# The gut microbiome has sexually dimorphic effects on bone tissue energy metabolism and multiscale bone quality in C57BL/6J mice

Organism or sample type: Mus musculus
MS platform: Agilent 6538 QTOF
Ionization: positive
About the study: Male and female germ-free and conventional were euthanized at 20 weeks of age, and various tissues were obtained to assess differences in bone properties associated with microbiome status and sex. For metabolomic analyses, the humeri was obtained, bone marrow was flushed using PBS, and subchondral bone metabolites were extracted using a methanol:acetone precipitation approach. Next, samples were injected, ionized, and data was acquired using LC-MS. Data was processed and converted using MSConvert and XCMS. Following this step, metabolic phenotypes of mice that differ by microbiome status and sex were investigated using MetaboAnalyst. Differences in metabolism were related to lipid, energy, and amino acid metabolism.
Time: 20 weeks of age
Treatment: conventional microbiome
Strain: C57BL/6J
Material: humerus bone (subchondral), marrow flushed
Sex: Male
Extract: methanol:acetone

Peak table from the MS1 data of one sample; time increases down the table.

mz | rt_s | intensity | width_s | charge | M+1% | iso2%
383.161 | 414 | 5.9e3 | 8 | - | - | -
118.120 | 414 | 4.4e3 | 49 | - | - | -
312.630 | 416 | 7.7e3 | 5 | - | - | -
658.299 | 416 | 6.2e3 | 5 | - | - | -
560.300 | 420 | 6.8e3 | 5 | - | - | -
128.960 | 420 | 5.0e3 | 98 | - | - | -
112.987 | 421 | 5.6e3 | 14 | - | - | -
162.943 | 421 | 4.3e3 | 18 | - | - | -
124.998 | 421 | 4.0e3 | 14 | - | - | -
478.320 | 422 | 8.6e3 | 7 | - | - | -
118.915 | 422 | 8.2e3 | 23 | - | - | -
237.987 | 422 | 8.0e3 | 14 | - | - | -
316.021 | 422 | 6.8e3 | 7 | - | - | -
586.228 | 422 | 6.1e3 | 5 | - | - | -
296.050 | 422 | 6.1e3 | 10 | - | - | -
317.606 | 422 | 5.5e3 | 7 | - | - | -
118.919 | 424 | 8.5e3 | 35 | - | - | -
166.128 | 425 | 3.5e3 | 33 | - | - | -
115.975 | 426 | 7.4e3 | 165 | - | - | -
626.342 | 428 | 7.8e3 | 7 | - | - | -
176.113 | 428 | 5.4e3 | 25 | - | - | -
124.163 | 428 | 2.9e3 | 30 | - | - | -
133.036 | 429 | 7.3e3 | 25 | - | - | -
130.048 | 429 | 3.8e3 | 27 | - | - | -
110.005 | 429 | 3.7e3 | 72 | - | - | -
220.854 | 429 | 3.0e3 | 26 | - | - | -
142.974 | 432 | 4.2e3 | 191 | - | - | -
290.013 | 432 | 2.5e3 | 10 | - | - | -
124.175 | 432 | 2.3e3 | 94 | - | - | -
288.014 | 433 | 3.9e3 | 16 | - | - | -
186.100 | 433 | 3.4e3 | 15 | - | - | -
116.947 | 433 | 3.2e3 | 14 | - | - | -
166.133 | 433 | 3.1e3 | 12 | - | - | -
139.104 | 433 | 3.0e3 | 11 | - | - | -
230.092 | 433 | 2.9e3 | 25 | - | - | -
116.970 | 433 | 2.5e3 | 10 | - | - | -
131.959 | 435 | 2.4e3 | 53 | - | - | -
114.955 | 436 | 8.4e3 | 154 | - | - | -
113.935 | 437 | 5.0e3 | 10 | - | - | -
384.114 | 437 | 3.2e3 | 11 | - | - | -
246.857 | 437 | 2.9e3 | 121 | - | - | -
102.053 | 439 | 3.1e3 | 38 | - | - | -
197.891 | 439 | 2.4e3 | 7 | - | - | -
232.886 | 439 | 2.3e3 | 46 | - | - | -
648.352 | 440 | 5.9e3 | 8 | 2 | 64 | -
334.115 | 440 | 5.1e3 | 10 | - | - | -
214.136 | 440 | 2.0e3 | 7 | - | - | -
124.237 | 441 | 1.6e3 | 14 | - | - | -
204.884 | 443 | 5.3e3 | 89 | - | - | -
123.007 | 443 | 2.3e3 | 188 | - | - | -
117.957 | 443 | 2.3e3 | 12 | - | - | -
104.954 | 443 | 2.2e3 | 23 | - | - | -
124.272 | 443 | 1.7e3 | 12 | - | - | -
134.093 | 444 | 3.6e3 | 75 | - | - | -
139.100 | 446 | 4.0e3 | 40 | - | - | -
139.117 | 446 | 3.0e3 | 93 | - | - | -
285.089 | 447 | 3.3e3 | 50 | - | - | -
162.916 | 448 | 4.3e3 | 110 | - | - | -
113.939 | 448 | 4.0e3 | 10 | - | - | -
185.058 | 448 | 3.9e3 | 37 | - | - | -
140.915 | 448 | 3.4e3 | 45 | - | - | -
148.974 | 448 | 1.7e3 | 15 | - | - | -
112.046 | 450 | 5.6e3 | 18 | - | - | -
141.933 | 450 | 3.3e3 | 95 | - | - | -
126.019 | 450 | 1.9e3 | 18 | - | - | -
670.365 | 451 | 5.8e3 | 5 | - | - | -
178.884 | 451 | 2.7e3 | 50 | - | - | -
121.086 | 451 | 2.6e3 | 80 | - | - | -
318.871 | 451 | 2.4e3 | 38 | - | - | -
144.927 | 451 | 1.9e3 | 15 | - | - | -
124.210 | 451 | 1.3e3 | 12 | - | - | -
122.068 | 452 | 3.0e3 | 45 | - | - | -
110.974 | 452 | 2.5e3 | 12 | - | - | -
163.966 | 452 | 2.4e3 | 25 | - | - | -
126.101 | 454 | 7.4e3 | 52 | - | - | -
125.984 | 454 | 4.1e3 | 71 | - | - | -
242.126 | 454 | 4.0e3 | 52 | - | - | -
139.104 | 454 | 3.9e3 | 40 | - | - | -
167.152 | 454 | 2.1e3 | 16 | - | - | -
168.111 | 455 | 8.6e3 | 49 | - | - | -
231.905 | 455 | 4.4e3 | 93 | - | - | -
123.154 | 455 | 2.0e3 | 187 | - | - | -
212.100 | 456 | 6.7e3 | 42 | - | - | -
175.118 | 456 | 6.6e3 | 23 | - | - | -
118.915 | 456 | 4.7e3 | 10 | - | - | -
191.072 | 456 | 4.1e3 | 44 | - | - | -
113.935 | 456 | 3.8e3 | 25 | - | - | -
148.110 | 456 | 3.6e3 | 75 | - | - | -
220.860 | 456 | 2.8e3 | 5 | - | - | -
111.965 | 456 | 2.3e3 | 18 | - | - | -
111.073 | 458 | 6.8e3 | 56 | - | - | -
147.108 | 458 | 6.6e3 | 56 | - | - | -
111.051 | 458 | 2.4e3 | 25 | - | - | -
226.152 | 458 | 2.2e3 | 53 | - | - | -
263.104 | 458 | 1.8e3 | 16 | - | - | -
130.155 | 458 | 1.8e3 | 15 | - | - | -
111.943 | 459 | 6.4e3 | 11 | - | - | -
114.914 | 459 | 6.2e3 | 106 | - | - | -
109.987 | 459 | 3.3e3 | 172 | - | - | -
102.088 | 459 | 2.3e3 | 26 | - | - | -
